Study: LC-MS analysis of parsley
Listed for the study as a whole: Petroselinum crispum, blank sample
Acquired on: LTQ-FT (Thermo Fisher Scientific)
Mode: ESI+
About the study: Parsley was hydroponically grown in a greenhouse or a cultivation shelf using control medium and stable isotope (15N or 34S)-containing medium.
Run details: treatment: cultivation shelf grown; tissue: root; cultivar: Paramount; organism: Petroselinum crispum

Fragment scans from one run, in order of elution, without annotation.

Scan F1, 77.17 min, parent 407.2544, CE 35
264.2771:3 296.2634:2 347.3409:14 362.3222:49 375.3340:6 379.2856:100 389.3554:4 390.3394:11

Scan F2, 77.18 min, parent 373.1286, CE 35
133.0829:13 150.9874:19 160.9559:9 165.0471:43 177.1121:9 183.0086:39 187.0690:46 205.0940:100 234.2248:7 246.0078:5 279.1702:10 312.2864:7 313.1119:14 326.0655:13 327.3685:18 329.7733:10 341.1615:41 345.2322:21 352.4041:5 355.3445:69 356.3316:74 363.9837:22

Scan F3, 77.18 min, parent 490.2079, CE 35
191.2162:9 271.2632:13 294.1169:14 317.8136:14 343.4104:11 348.0431:11 358.4301:84 359.7690:27 361.3193:18 373.2896:9 393.6692:18 427.6574:12 445.6510:12 454.5037:44 458.2914:29 461.5301:29 471.4921:68 472.4093:100 473.5609:45 474.1844:8 482.2458:18

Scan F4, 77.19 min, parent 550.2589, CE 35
403.3667:100 421.1152:10 475.3200:9 531.4372:5 532.4100:4

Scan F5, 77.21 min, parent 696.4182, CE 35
234.0974:68 263.2759:55 355.1205:91 384.6893:24 429.2392:20 455.3436:21 462.9968:52 517.1939:40 549.1065:32 597.4709:57 600.2877:21 602.0223:38 610.4184:21 613.2544:20 652.4145:34 661.3940:51 676.2177:28 677.9777:100 678.7599:29 680.3686:20 681.4708:20 686.8807:24

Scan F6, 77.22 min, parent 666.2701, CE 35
349.0018:8 424.1094:8 563.1037:3 591.1617:100 648.2828:3

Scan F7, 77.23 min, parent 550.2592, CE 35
372.4462:3 403.3791:100 421.1548:10 475.3291:7 531.6017:2 532.3391:4

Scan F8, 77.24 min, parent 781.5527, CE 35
249.0568:19 270.1558:21 287.1278:27 364.2278:20 372.9180:31 435.9908:27 445.3889:23 468.5422:21 495.4232:19 507.1365:25 533.5635:31 544.8364:21 598.3065:19 662.3536:19 688.5771:19 698.5485:23 734.1808:37 735.4776:88 744.8032:25 761.6094:25 762.8148:25 763.5093:100

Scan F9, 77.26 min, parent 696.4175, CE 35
234.0818:74 289.2374:22 355.3095:100 365.3952:16 462.4564:78 493.5433:17 500.2605:17 516.4312:30 526.8152:20 541.3054:17 544.1893:27 567.2589:24 597.8132:18 621.6647:18 651.3442:15 654.7720:23 657.1517:16 659.5017:16 677.5908:52 678.4379:87 679.0703:22 679.9352:21

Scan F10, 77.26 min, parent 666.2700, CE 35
349.0189:6 424.1425:8 563.1425:3 591.2142:100 647.4058:4 648.1527:4

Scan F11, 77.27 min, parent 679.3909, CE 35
271.1031:23 301.0587:9 348.1458:9 349.1343:10 433.2037:18 469.1814:11 475.3775:7 502.4899:12 516.3809:11 551.0340:10 556.3907:7 558.5200:14 607.0383:10 632.6793:12 636.9677:33 657.0123:9 661.3596:100

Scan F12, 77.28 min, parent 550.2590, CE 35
179.0308:2 308.1177:2 372.3620:4 403.2883:100 421.1284:13 475.2838:11 504.2913:3 531.4290:4 532.3829:8
